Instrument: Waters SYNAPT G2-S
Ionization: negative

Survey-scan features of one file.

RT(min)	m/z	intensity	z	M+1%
1.11	147.030	2.3e4	1	7
1.11	354.084	1.0e4	-	-
1.11	317.052	1.0e4	-	-
1.11	282.006	8.0e3	-	-
1.11	297.980	6.0e3	-	-
1.11	351.121	5.5e3	1	22
1.13	269.126	9.4e4	-	-
1.13	245.114	2.7e4	1	11
1.13	174.077	1.3e4	-	-
1.13	117.019	1.0e4	-	-
1.13	319.068	8.9e3	1	15
1.13	581.174	8.9e3	1	26
1.15	481.072	1.1e4	1	22
1.17	263.023	6.1e4	1	10
1.17	250.059	8.3e3	-	-
1.17	634.073	6.4e3	-	-
1.19	524.114	1.2e4	1	21
1.19	206.997	5.5e3	-	-
1.20	381.014	2.7e4	1	14
1.20	192.981	1.6e4	-	-
1.20	507.137	8.7e3	-	-
1.22	173.009	1.6e4	-	-
1.22	440.085	9.5e3	-	-
1.22	359.074	5.9e3	-	-
1.24	265.120	6.6e4	-	-
1.25	565.082	7.7e3	1	27
1.27	280.999	1.6e4	-	-
1.27	200.002	1.6e4	-	-
1.27	281.992	1.3e4	1	11
1.27	188.986	7.5e3	-	-
1.27	143.035	6.8e3	-	-
1.29	424.039	2.1e5	1	13
1.29	324.073	6.5e4	1	13
1.29	161.045	5.3e4	1	6
1.29	218.997	1.4e4	-	-
1.29	234.008	7.4e3	-	-
1.32	258.992	2.1e4	1	10
1.32	344.041	1.5e4	-	-
1.35	328.046	7.2e4	1	11
1.35	267.074	2.3e4	1	11
1.35	174.077	1.1e4	-	-
1.37	188.002	2.4e5	1	5
1.37	108.045	7.3e3	-	-
1.39	204.981	3.9e5	1	5
1.39	125.024	3.7e4	1	5
1.39	186.077	6.3e3	1	14
1.40	234.992	3.4e4	1	8
1.42	319.068	1.2e5	1	10
1.42	358.079	3.1e4	1	14
1.44	215.104	1.2e5	1	8
1.44	173.093	1.4e4	-	-
1.44	326.052	5.9e3	-	-
1.45	182.046	5.4e4	-	-
1.45	138.056	2.8e4	-	-
1.45	395.030	1.8e4	1	15
1.45	413.110	1.4e4	1	21
1.45	263.023	1.2e4	1	8
1.50	204.981	6.3e4	1	7
1.50	194.049	3.1e4	1	10
1.50	216.088	9.6e3	1	15
1.50	125.024	6.8e3	-	-
1.52	463.110	3.7e4	1	17
1.52	329.088	1.6e4	-	-
1.52	237.091	1.5e4	-	-
1.52	278.001	5.9e3	-	-
1.53	230.115	3.3e4	1	9
1.53	277.003	3.1e4	1	10
1.53	187.109	1.2e4	-	-
1.53	296.948	9.1e3	1	10
1.53	289.057	7.5e3	-	-
1.53	265.093	6.6e3	1	13
1.53	213.088	6.5e3	-	-
1.53	490.115	6.1e3	-	-
1.55	258.992	2.8e5	1	8
1.55	280.974	1.2e4	1	13
1.55	215.002	1.2e4	1	10
1.55	187.007	1.1e4	1	9
1.55	142.050	1.1e4	-	-
1.55	203.997	7.0e3	-	-
1.59	218.997	8.7e4	-	-
1.59	268.050	1.2e4	-	-
1.59	220.976	7.4e3	-	-
1.60	211.037	1.1e4	-	-
1.60	338.092	7.9e3	1	19
1.62	202.072	9.0e4	-	-
1.62	246.992	1.0e4	-	-
1.62	374.078	7.6e3	-	-
1.62	315.073	7.4e3	-	-
1.64	336.073	3.3e4	-	-
1.64	147.066	1.9e4	-	-
1.64	258.008	1.6e4	-	-
1.64	263.023	9.5e3	-	-
1.64	267.073	6.2e3	-	-
1.65	218.997	1.0e5	1	7
1.65	131.035	1.5e4	-	-
1.65	205.035	1.3e4	-	-
1.65	270.110	1.3e4	-	-
1.65	111.008	1.3e4	-	-
1.65	264.055	9.7e3	-	-
1.65	253.083	8.4e3	-	-
1.65	288.121	7.7e3	-	-
1.68	215.104	1.6e5	-	-
1.68	173.093	2.3e4	-	-
1.68	347.098	9.9e3	-	-
1.68	296.100	5.8e3	-	-
1.70	301.057	6.8e5	1	9
1.70	381.014	1.6e5	1	10
1.70	203.002	5.0e4	-	-
1.70	232.976	4.8e4	-	-
1.70	227.997	4.4e4	-	-
1.70	603.122	3.2e4	1	22
1.70	204.981	2.5e4	-	-
1.70	125.024	1.5e4	-	-
1.70	549.111	1.4e4	-	-
1.70	188.093	1.0e4	-	-
1.70	137.024	8.7e3	-	-
1.70	323.039	8.3e3	-	-
1.70	299.076	6.0e3	-	-
1.72	340.104	2.7e4	-	-
1.72	331.067	2.6e4	1	15
1.72	411.110	1.9e4	-	-
1.72	283.141	1.1e4	-	-
1.72	191.056	6.4e3	-	-
1.72	419.121	6.2e3	-	-
1.72	409.045	5.7e3	-	-
1.72	342.083	5.6e3	-	-
1.73	471.164	6.7e3	-	-
1.73	173.045	6.5e3	-	-
1.73	303.120	6.0e3	-	-
1.73	142.051	5.9e3	-	-
1.73	252.088	5.6e3	-	-
1.75	380.063	3.9e5	1	13
1.75	477.126	3.5e4	1	19
1.75	113.024	3.1e4	1	6
1.75	249.008	2.5e4	1	8
1.75	246.992	2.2e4	1	7
1.75	175.025	1.7e4	1	6
1.75	249.062	1.2e4	-	-
1.75	204.031	1.2e4	-	-
1.75	305.082	1.1e4	-	-
1.75	167.035	1.1e4	-	-
1.75	343.068	9.2e3	-	-
1.75	294.065	6.7e3	-	-
1.75	277.084	6.3e3	-	-
1.77	507.137	3.5e5	-	-
1.77	263.023	1.7e5	1	8
1.77	229.119	6.1e4	-	-
1.77	220.976	4.4e4	-	-
1.77	183.030	3.0e4	-	-
1.77	509.142	1.2e4	-	-
1.77	139.040	1.1e4	-	-
1.77	230.997	8.8e3	-	-
1.77	187.109	8.7e3	-	-
1.77	329.052	7.6e3	-	-
1.77	183.066	6.4e3	-	-
1.77	466.061	6.2e3	-	-
1.77	276.055	5.7e3	-	-
1.79	274.003	6.4e4	-	-
1.79	401.110	3.1e4	-	-
1.79	259.130	2.8e4	-	-
1.79	248.006	2.0e4	-	-
1.79	413.110	8.6e3	1	26
1.79	290.034	7.0e3	-	-
1.79	605.138	5.6e3	1	32
1.80	365.019	1.7e5	-	-
1.80	295.130	1.5e5	1	13
1.80	315.072	1.1e5	-	-
1.80	206.997	5.9e4	-	-
1.80	244.029	4.7e4	-	-
1.80	161.045	3.1e4	-	-
1.80	188.986	2.6e4	-	-
1.80	144.066	2.5e4	-	-
1.80	220.065	1.2e4	-	-
1.80	509.103	1.2e4	-	-
1.80	285.062	1.1e4	-	-
1.80	449.095	9.4e3	-	-
1.80	271.130	9.2e3	-	-
1.80	329.087	6.6e3	-	-
1.80	164.071	5.8e3	-	-
1.82	357.083	2.4e5	-	-
1.82	216.981	1.2e5	-	-
1.82	239.997	1.2e5	1	9
1.82	263.077	2.6e4	-	-
1.82	214.072	1.7e4	-	-
1.82	395.066	1.2e4	-	-
1.82	379.068	9.1e3	-	-
1.82	179.035	8.9e3	-	-
1.82	509.062	6.3e3	-	-
1.84	218.103	1.7e5	-	-
1.84	232.976	1.5e5	1	7
1.84	153.019	3.5e4	-	-
1.84	242.013	3.2e4	-	-
1.84	218.997	2.0e4	-	-
1.84	137.024	2.0e4	-	-
1.84	277.003	1.8e4	1	9
1.84	227.997	1.1e4	-	-
1.84	279.109	9.5e3	-	-
1.84	197.045	8.4e3	-	-
1.84	265.086	8.3e3	-	-
1.84	200.002	7.1e3	-	-
